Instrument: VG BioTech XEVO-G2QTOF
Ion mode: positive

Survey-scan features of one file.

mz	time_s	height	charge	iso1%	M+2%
115.964	775	3.0e2	-	-	-
184.960	775	4.3e2	-	-	-
148.474	775	3.5e2	-	-	-
138.998	775	2.9e2	-	-	-
114.967	776	3.6e2	-	-	-
154.970	776	6.1e2	-	-	-
137.961	776	3.0e2	-	-	-
180.990	776	6.6e2	-	-	-
174.956	776	3.1e2	-	-	-
137.964	776	4.0e2	-	-	-
140.992	776	3.3e2	-	-	-
206.439	776	3.1e2	-	-	-
223.988	776	5.6e2	-	-	-
148.472	776	4.3e2	-	-	-
275.895	776	3.2e2	-	-	-
112.520	776	3.2e2	-	-	-
259.891	776	3.1e2	-	-	-
275.886	776	4.8e2	-	-	-
199.973	776	4.7e2	-	-	-
148.969	776	3.1e2	-	-	-
149.988	776	4.8e2	-	-	-
299.916	776	4.1e2	-	-	-
241.887	776	4.0e2	-	-	-
304.893	777	4.7e2	1	20	-
111.520	777	4.0e2	-	-	-
111.968	777	4.9e2	-	-	-
117.935	777	2.9e2	-	-	-
176.972	777	4.4e2	-	-	-
152.994	777	3.6e2	-	-	-
108.962	777	3.7e2	-	-	-
145.983	777	2.9e2	-	-	-
304.896	777	4.2e2	-	-	-
170.471	777	4.2e2	-	-	-
168.484	777	3.6e2	-	-	-
206.435	777	3.2e2	-	-	-
246.862	778	5.5e2	-	-	-
113.017	778	3.9e2	-	-	-
201.007	778	2.7e2	-	-	-
160.962	778	2.9e2	-	-	-
155.990	778	4.2e2	-	-	-
